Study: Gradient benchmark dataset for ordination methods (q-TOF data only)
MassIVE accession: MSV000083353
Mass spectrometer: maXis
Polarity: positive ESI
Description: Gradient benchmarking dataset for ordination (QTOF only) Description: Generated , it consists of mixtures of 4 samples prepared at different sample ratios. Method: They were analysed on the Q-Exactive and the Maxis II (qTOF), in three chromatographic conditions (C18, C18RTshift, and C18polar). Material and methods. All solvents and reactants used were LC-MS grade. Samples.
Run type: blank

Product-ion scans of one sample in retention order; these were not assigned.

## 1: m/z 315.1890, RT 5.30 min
m/z 227.135 : 10; 213.123 : 17; 209.130 : 19; 199.111 : 18; 188.115 : 19; 187.111 : 100; 171.078 : 17; 157.058 : 12; 145.066 : 16; 131.083 : 10.

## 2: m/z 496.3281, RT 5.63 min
m/z 337.205 : 6; 313.279 : 9; 297.140 : 5; 280.962 : 4; 185.075 : 5; 184.073 : 100; 124.997 : 13; 104.104 : 14.

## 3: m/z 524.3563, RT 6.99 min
m/z 524.363 : 6; 270.850 : 5; 227.060 : 4; 185.074 : 10; 184.073 : 100; 184.038 : 5; 125.017 : 5; 124.997 : 12; 104.105 : 15.

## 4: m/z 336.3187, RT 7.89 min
m/z 135.116 : 30; 133.100 : 38; 121.100 : 35; 119.084 : 54; 109.098 : 91; 107.084 : 46; 105.069 : 33; 95.084 : 100; 93.069 : 32; 81.067 : 32.

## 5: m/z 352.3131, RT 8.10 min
m/z 224.204 : 28; 210.182 : 45; 175.149 : 20; 142.158 : 100; 135.116 : 15; 133.100 : 26; 128.142 : 24; 109.097 : 39; 107.084 : 21; 95.083 : 32.

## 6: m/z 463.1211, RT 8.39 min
m/z 300.063 : 13; 299.061 : 85; 285.010 : 12; 283.032 : 10; 281.051 : 20; 226.045 : 17; 225.042 : 100; 224.064 : 10; 223.064 : 37; 207.033 : 11.

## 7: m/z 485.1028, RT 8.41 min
m/z 358.074 : 25; 301.061 : 37; 300.059 : 29; 287.002 : 32; 227.039 : 49; 226.046 : 34; 225.042 : 100; 223.062 : 37; 201.803 : 65; 188.902 : 25.

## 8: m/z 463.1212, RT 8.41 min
m/z 301.060 : 14; 300.063 : 24; 299.061 : 90; 285.007 : 18; 283.034 : 13; 281.050 : 24; 226.043 : 19; 225.043 : 100; 223.063 : 41; 207.032 : 17.

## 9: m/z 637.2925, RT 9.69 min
m/z 637.302 : 26; 582.246 : 47; 581.241 : 100; 526.180 : 16; 525.181 : 53; 394.088 : 11; 393.086 : 61; 337.023 : 49; 239.046 : 10; 147.117 : 13.

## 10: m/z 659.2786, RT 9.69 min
m/z 237.110 : 89; 132.992 : 100.

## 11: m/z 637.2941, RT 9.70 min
m/z 582.247 : 29; 581.242 : 100; 526.185 : 13; 525.180 : 46; 469.115 : 13; 394.088 : 8; 393.085 : 50; 337.023 : 46; 239.047 : 7; 147.116 : 12.

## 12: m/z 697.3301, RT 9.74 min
m/z 660.288 : 12; 659.286 : 100; 638.296 : 8; 637.310 : 10; 582.242 : 9; 581.302 : 3; 581.239 : 30; 525.170 : 14; 393.084 : 7; 147.113 : 5.

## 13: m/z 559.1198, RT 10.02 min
m/z 357.065 : 65; 300.064 : 80; 228.034 : 57; 225.058 : 100; 225.034 : 71; 223.096 : 59; 223.067 : 61.

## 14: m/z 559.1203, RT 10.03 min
m/z 358.068 : 96; 357.072 : 100; 355.065 : 50; 301.059 : 85; 299.058 : 74; 285.010 : 60; 227.040 : 97; 226.059 : 73; 225.046 : 68; 223.062 : 61.

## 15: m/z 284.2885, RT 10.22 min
m/z 246.901 : 45; 238.878 : 81; 233.899 : 34; 228.890 : 100; 226.902 : 33; 210.882 : 63; 148.962 : 48; 115.965 : 34; 93.071 : 42; 88.073 : 31.

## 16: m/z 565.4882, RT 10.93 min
m/z 336.317 : 8; 319.295 : 19; 235.212 : 8; 213.171 : 11; 212.164 : 100; 184.178 : 7; 167.141 : 7; 166.159 : 8; 163.145 : 7; 133.093 : 10.

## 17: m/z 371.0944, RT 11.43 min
m/z 300.061 : 10; 299.063 : 36; 287.008 : 9; 286.008 : 18; 285.008 : 100; 281.051 : 12; 268.978 : 23; 267.994 : 9; 266.999 : 24; 225.043 : 9.

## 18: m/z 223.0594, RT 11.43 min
m/z 214.988 : 13; 210.010 : 18; 209.011 : 100; 207.032 : 53; 192.999 : 16; 192.003 : 14; 191.000 : 61; 169.033 : 21; 132.957 : 13; 128.927 : 11.

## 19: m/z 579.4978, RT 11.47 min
m/z 336.330 : 5; 301.283 : 8; 227.184 : 21; 226.179 : 100; 208.172 : 5; 198.186 : 9; 164.149 : 8; 163.145 : 10; 123.117 : 6; 109.099 : 6.

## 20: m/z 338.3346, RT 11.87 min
m/z 149.132 : 71; 135.115 : 100; 121.100 : 83; 114.090 : 61; 111.079 : 58; 107.084 : 72; 100.074 : 82; 97.099 : 61; 95.084 : 53; 93.069 : 56.

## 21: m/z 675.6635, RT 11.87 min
m/z 339.343 : 36; 338.342 : 100; 322.320 : 8; 321.314 : 33; 303.305 : 19; 184.166 : 10; 163.145 : 9; 149.130 : 7; 128.106 : 8; 114.091 : 9.

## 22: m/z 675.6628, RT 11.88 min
m/z 339.345 : 29; 338.341 : 100; 322.317 : 7; 321.314 : 33; 303.304 : 20; 149.130 : 9; 135.116 : 6; 128.106 : 5; 123.115 : 5; 111.116 : 5.

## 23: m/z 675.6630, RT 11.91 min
m/z 339.344 : 22; 338.341 : 100; 322.317 : 8; 321.314 : 32; 303.304 : 21; 163.148 : 5; 149.131 : 7; 135.116 : 8; 128.105 : 5; 111.115 : 6.

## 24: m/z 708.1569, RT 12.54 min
m/z 608.389 : 22; 597.491 : 54; 575.484 : 21; 571.479 : 20; 551.319 : 33; 495.271 : 61; 453.239 : 23; 357.063 : 25; 184.072 : 100; 134.980 : 57.

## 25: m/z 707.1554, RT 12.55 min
m/z 607.383 : 43; 593.464 : 42; 495.265 : 42; 361.029 : 62; 357.067 : 94; 356.070 : 67; 287.003 : 50; 285.012 : 56; 184.073 : 100; 134.981 : 57.

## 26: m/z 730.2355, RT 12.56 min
m/z 687.437 : 7; 686.456 : 12; 685.446 : 7; 619.470 : 10; 371.102 : 6; 355.068 : 9; 239.126 : 4; 185.078 : 5; 184.074 : 100; 134.982 : 6.

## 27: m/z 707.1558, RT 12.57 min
m/z 373.097 : 35; 358.069 : 41; 357.067 : 100; 356.071 : 59; 355.069 : 64; 301.059 : 56; 300.061 : 37; 299.061 : 46; 285.011 : 41; 223.063 : 68.

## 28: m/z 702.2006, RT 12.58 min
m/z 371.100 : 18; 360.028 : 17; 359.028 : 55; 357.067 : 17; 356.070 : 33; 355.070 : 100; 299.061 : 63; 285.009 : 39; 225.043 : 25; 223.064 : 46.

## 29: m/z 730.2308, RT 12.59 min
m/z 687.442 : 6; 686.441 : 11; 418.993 : 6; 360.034 : 6; 356.074 : 5; 355.059 : 12; 299.063 : 5; 184.073 : 100; 147.065 : 5; 86.098 : 4.

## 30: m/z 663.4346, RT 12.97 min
m/z 608.393 : 8; 607.391 : 16; 552.327 : 11; 551.330 : 39; 496.267 : 42; 495.268 : 100; 440.210 : 8; 439.201 : 64; 383.141 : 14; 284.816 : 7.

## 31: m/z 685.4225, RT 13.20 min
m/z 576.508 : 32; 575.502 : 85; 571.474 : 100; 335.259 : 32; 239.233 : 33; 169.027 : 26; 147.117 : 42; 107.085 : 26; 95.082 : 65; 85.101 : 23.

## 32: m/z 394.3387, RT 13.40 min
m/z 323.254 : 41; 322.252 : 58; 255.112 : 19; 134.096 : 100.

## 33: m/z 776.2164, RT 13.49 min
m/z 429.087 : 24; 371.103 : 23; 359.028 : 61; 357.066 : 20; 356.069 : 41; 355.069 : 100; 299.062 : 74; 285.008 : 29; 281.050 : 18; 223.062 : 35.

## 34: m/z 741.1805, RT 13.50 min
m/z 415.033 : 26; 359.029 : 66; 344.974 : 26; 301.059 : 20; 300.063 : 27; 299.061 : 100; 281.052 : 30; 239.094 : 45; 167.056 : 37; 149.044 : 20.

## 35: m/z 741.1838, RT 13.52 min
m/z 415.034 : 19; 359.028 : 49; 344.978 : 19; 300.062 : 18; 299.061 : 100; 281.051 : 19; 239.096 : 30; 225.042 : 23; 167.053 : 42; 149.043 : 23.

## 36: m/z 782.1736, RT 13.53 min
m/z 361.023 : 2; 358.064 : 3; 357.069 : 5; 356.070 : 3; 355.068 : 3; 301.063 : 3; 299.061 : 2; 185.074 : 5; 184.072 : 100.

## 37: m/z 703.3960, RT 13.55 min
m/z 690.402 : 10; 689.390 : 9; 685.396 : 13; 673.382 : 16; 672.389 : 38; 671.384 : 100; 645.363 : 18; 497.280 : 23; 483.227 : 10; 228.143 : 9.

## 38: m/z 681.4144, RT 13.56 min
m/z 625.365 : 38; 593.338 : 19; 570.304 : 28; 569.304 : 90; 538.277 : 17; 537.278 : 61; 535.297 : 22; 514.245 : 21; 513.240 : 100; 481.216 : 45.

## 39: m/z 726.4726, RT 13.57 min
m/z 687.436 : 14; 686.439 : 36; 685.434 : 100; 682.428 : 14; 681.431 : 23; 625.370 : 34; 591.360 : 13; 569.306 : 24; 513.240 : 22; 496.272 : 16.

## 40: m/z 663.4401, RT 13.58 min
m/z 608.397 : 7; 607.386 : 28; 552.326 : 19; 551.330 : 53; 497.268 : 8; 496.270 : 23; 495.264 : 100; 440.215 : 11; 439.201 : 47; 383.140 : 7.

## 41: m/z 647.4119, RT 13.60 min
m/z 592.367 : 35; 591.362 : 47; 536.301 : 45; 535.296 : 100; 480.249 : 20; 479.232 : 64; 423.170 : 63; 379.309 : 19; 289.103 : 18; 264.270 : 31.

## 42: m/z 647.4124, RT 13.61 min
m/z 647.421 : 100; 592.356 : 3; 591.353 : 7; 536.305 : 3; 535.298 : 16; 480.232 : 4; 479.235 : 16; 424.174 : 3; 423.171 : 10; 379.299 : 3.

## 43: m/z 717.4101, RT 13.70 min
m/z 704.405 : 11; 703.406 : 46; 702.400 : 88; 671.413 : 14; 670.409 : 55; 669.403 : 100; 497.278 : 28; 481.243 : 12; 403.292 : 10; 402.286 : 20.

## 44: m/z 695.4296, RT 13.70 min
m/z 648.426 : 29; 647.422 : 59; 592.357 : 30; 591.358 : 73; 536.293 : 29; 535.297 : 100; 509.242 : 17; 480.244 : 10; 479.233 : 45; 423.168 : 15.

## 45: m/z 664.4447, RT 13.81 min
m/z 608.385 : 9; 607.387 : 14; 552.328 : 17; 551.325 : 38; 551.277 : 5; 496.267 : 45; 495.265 : 100; 440.203 : 9; 439.202 : 20; 383.135 : 13.

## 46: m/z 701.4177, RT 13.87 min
m/z 672.380 : 38; 671.385 : 100; 575.499 : 62; 573.490 : 52; 311.128 : 30; 249.149 : 32; 184.071 : 35; 181.081 : 37; 108.081 : 35.

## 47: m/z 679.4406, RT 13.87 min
m/z 662.442 : 27; 661.441 : 42; 606.383 : 34; 605.375 : 100; 551.328 : 31; 550.313 : 44; 549.313 : 85; 495.258 : 27; 493.248 : 46; 437.183 : 14.

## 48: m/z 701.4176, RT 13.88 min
m/z 671.387 : 100; 645.349 : 48; 574.501 : 67; 573.499 : 47; 496.262 : 31; 313.126 : 34; 264.123 : 35; 137.130 : 40.

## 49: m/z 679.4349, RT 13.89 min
m/z 662.437 : 28; 661.439 : 51; 606.378 : 34; 605.375 : 86; 551.327 : 18; 550.317 : 38; 549.313 : 100; 495.265 : 25; 493.248 : 56; 437.188 : 13.

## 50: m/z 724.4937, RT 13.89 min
m/z 685.432 : 90; 679.444 : 50; 662.439 : 48; 661.442 : 100; 607.389 : 43; 606.377 : 46; 605.374 : 99; 551.325 : 67; 549.316 : 50; 495.265 : 44.

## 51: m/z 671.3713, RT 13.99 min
m/z 342.988 : 84; 337.144 : 94; 265.107 : 100; 249.152 : 99; 237.117 : 95; 235.131 : 81; 198.048 : 87; 191.032 : 85.

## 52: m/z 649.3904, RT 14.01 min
m/z 647.413 : 20; 593.338 : 44; 538.276 : 45; 537.279 : 100; 482.221 : 22; 481.214 : 52; 425.153 : 25; 387.173 : 79; 363.169 : 44; 307.110 : 32.

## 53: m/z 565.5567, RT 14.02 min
m/z 328.345 : 8; 327.335 : 8; 312.316 : 8; 311.314 : 21; 310.312 : 100; 309.324 : 19; 299.304 : 23; 283.286 : 13; 282.279 : 90; 281.298 : 10.

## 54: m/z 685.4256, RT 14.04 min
m/z 685.432 : 100; 576.503 : 5; 575.497 : 5; 572.463 : 4; 571.474 : 4; 299.060 : 5; 197.075 : 4; 169.023 : 5; 133.101 : 4; 81.067 : 3.

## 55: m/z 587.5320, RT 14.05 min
m/z 559.028 : 19; 558.018 : 100; 475.997 : 23; 455.988 : 25; 413.976 : 31; 329.157 : 18; 267.932 : 17; 211.099 : 20; 209.076 : 19.

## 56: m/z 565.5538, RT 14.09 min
m/z 565.560 : 4; 327.334 : 14; 311.313 : 20; 310.310 : 100; 309.327 : 16; 300.304 : 5; 299.302 : 21; 283.282 : 21; 282.278 : 100; 281.297 : 18.

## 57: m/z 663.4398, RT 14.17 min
m/z 608.391 : 11; 607.382 : 10; 552.329 : 9; 551.325 : 42; 496.270 : 23; 495.266 : 100; 440.217 : 8; 439.200 : 42; 384.149 : 5; 383.141 : 5.

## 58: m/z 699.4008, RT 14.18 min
m/z 574.512 : 58; 573.505 : 53; 480.234 : 52; 237.109 : 100; 195.099 : 51; 153.092 : 63; 131.074 : 54; 123.041 : 52; 107.083 : 71.

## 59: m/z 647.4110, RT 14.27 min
m/z 647.419 : 71; 592.370 : 21; 591.360 : 100; 536.303 : 31; 535.299 : 81; 481.262 : 8; 481.210 : 7; 479.230 : 35; 423.174 : 11; 387.185 : 6.

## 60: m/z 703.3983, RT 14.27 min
m/z 701.426 : 45; 685.401 : 17; 673.402 : 8; 672.387 : 46; 671.383 : 100; 646.362 : 8; 645.365 : 20; 484.232 : 7; 483.223 : 13; 481.257 : 8.

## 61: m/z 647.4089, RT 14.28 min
m/z 593.363 : 7; 592.360 : 36; 591.358 : 90; 591.277 : 5; 536.298 : 35; 535.298 : 100; 535.227 : 8; 480.240 : 18; 479.234 : 52; 423.176 : 11.

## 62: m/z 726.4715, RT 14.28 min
m/z 686.442 : 29; 685.431 : 45; 648.421 : 49; 647.419 : 100; 592.362 : 8; 591.352 : 32; 552.331 : 9; 535.295 : 18; 496.263 : 9; 495.260 : 12.

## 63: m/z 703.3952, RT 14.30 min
m/z 701.426 : 18; 686.388 : 6; 685.400 : 12; 673.387 : 8; 672.387 : 55; 671.384 : 100; 645.366 : 10; 484.232 : 5; 483.226 : 14; 360.237 : 5.

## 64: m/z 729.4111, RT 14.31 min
m/z 687.441 : 19; 686.436 : 60; 685.434 : 86; 683.417 : 36; 648.425 : 55; 647.418 : 100; 593.380 : 12; 592.370 : 24; 591.361 : 42; 535.304 : 15.

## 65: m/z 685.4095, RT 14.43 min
m/z 575.495 : 64; 571.404 : 45; 349.237 : 45; 337.167 : 52; 295.155 : 100; 195.066 : 67; 123.038 : 56; 121.063 : 44; 83.086 : 44.

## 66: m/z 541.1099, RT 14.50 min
m/z 417.034 : 24; 351.186 : 21; 311.291 : 100; 301.061 : 23; 299.058 : 28; 284.296 : 44; 283.276 : 59; 256.262 : 81; 256.227 : 21; 223.094 : 23.

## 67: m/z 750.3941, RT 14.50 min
m/z 712.389 : 17; 711.384 : 53; 710.384 : 47; 709.383 : 100; 709.290 : 6; 647.401 : 3; 237.065 : 3; 221.125 : 3; 148.997 : 5; 137.055 : 3.

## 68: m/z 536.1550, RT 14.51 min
m/z 415.040 : 10; 344.981 : 22; 301.056 : 12; 300.063 : 28; 299.061 : 100; 282.280 : 14; 281.054 : 14; 239.091 : 20; 167.056 : 32; 149.042 : 11.

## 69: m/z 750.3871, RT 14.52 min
m/z 712.383 : 15; 711.380 : 41; 710.382 : 53; 709.378 : 100; 709.275 : 5; 693.322 : 3; 576.518 : 3; 193.087 : 3; 148.996 : 8; 86.005 : 3.

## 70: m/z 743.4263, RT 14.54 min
m/z 741.614 : 34; 741.461 : 91; 702.396 : 100; 569.307 : 26; 488.230 : 25; 406.327 : 25; 221.114 : 26; 195.100 : 37; 193.083 : 48; 123.040 : 28.

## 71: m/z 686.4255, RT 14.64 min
m/z 575.525 : 72; 398.081 : 74; 335.248 : 100; 238.110 : 73; 237.105 : 97; 230.005 : 73; 175.121 : 88; 121.096 : 78; 119.083 : 80; 93.073 : 69.

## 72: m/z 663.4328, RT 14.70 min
m/z 608.392 : 10; 607.389 : 25; 553.338 : 7; 552.328 : 22; 551.325 : 71; 496.273 : 36; 495.266 : 100; 440.210 : 17; 439.203 : 45; 383.135 : 10.

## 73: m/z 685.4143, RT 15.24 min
m/z 683.534 : 100; 559.783 : 78; 548.319 : 78; 315.190 : 76; 138.062 : 80; 98.063 : 82.

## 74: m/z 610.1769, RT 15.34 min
m/z 418.991 : 24; 356.069 : 36; 355.068 : 100; 344.980 : 12; 299.059 : 65; 285.009 : 51; 281.052 : 19; 240.096 : 18; 239.096 : 49; 167.053 : 28.

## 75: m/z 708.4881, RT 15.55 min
m/z 664.467 : 12; 663.453 : 34; 609.394 : 8; 608.397 : 19; 607.392 : 82; 552.326 : 25; 551.328 : 100; 496.272 : 23; 495.263 : 94; 439.199 : 14.

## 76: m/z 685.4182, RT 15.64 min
m/z 451.205 : 88; 209.074 : 100; 179.061 : 81.

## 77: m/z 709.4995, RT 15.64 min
m/z 664.459 : 21; 663.453 : 50; 608.396 : 36; 607.389 : 64; 553.328 : 11; 552.327 : 49; 551.331 : 82; 496.266 : 37; 495.265 : 100; 439.204 : 17.

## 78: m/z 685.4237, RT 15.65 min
m/z 685.714 : 1; 685.435 : 100; 685.295 : 1.

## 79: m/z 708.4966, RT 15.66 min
m/z 664.457 : 28; 663.452 : 44; 608.393 : 35; 607.390 : 96; 552.334 : 41; 551.330 : 100; 497.272 : 8; 496.265 : 29; 495.266 : 96; 439.203 : 20.

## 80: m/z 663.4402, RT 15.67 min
m/z 663.448 : 6; 607.395 : 15; 552.327 : 13; 551.330 : 38; 497.266 : 4; 496.271 : 28; 495.265 : 100; 440.209 : 8; 439.209 : 36; 383.141 : 11.

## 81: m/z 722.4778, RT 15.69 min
m/z 686.452 : 3; 685.433 : 100; 663.456 : 7; 608.384 : 7; 607.384 : 14; 552.325 : 9; 551.325 : 23; 496.274 : 7; 495.267 : 22; 439.205 : 7.

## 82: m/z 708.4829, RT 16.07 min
m/z 664.456 : 16; 663.453 : 37; 608.396 : 27; 607.388 : 55; 553.335 : 6; 552.328 : 28; 551.328 : 100; 496.264 : 31; 495.265 : 86; 439.205 : 21.

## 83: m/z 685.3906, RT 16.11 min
m/z 683.424 : 100; 351.181 : 82; 175.041 : 75.

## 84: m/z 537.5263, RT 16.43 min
m/z 363.794 : 5; 311.299 : 5; 300.323 : 5; 299.305 : 16; 284.288 : 9; 283.280 : 26; 282.278 : 100; 281.294 : 15; 256.268 : 6; 149.055 : 4.

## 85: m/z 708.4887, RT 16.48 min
m/z 664.450 : 25; 663.449 : 44; 608.391 : 32; 607.391 : 65; 552.329 : 34; 551.330 : 80; 497.270 : 8; 496.269 : 45; 495.264 : 100; 439.206 : 24.

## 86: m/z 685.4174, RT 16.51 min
m/z 427.263 : 82; 345.244 : 73; 267.119 : 80; 237.111 : 100; 172.008 : 70.

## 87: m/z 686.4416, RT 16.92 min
m/z 686.439 : 100; 683.647 : 3; 312.159 : 3.

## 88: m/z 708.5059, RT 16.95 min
m/z 664.453 : 27; 663.456 : 58; 608.393 : 32; 607.392 : 81; 552.335 : 34; 551.326 : 100; 496.267 : 50; 495.264 : 92; 439.203 : 26; 383.139 : 13.
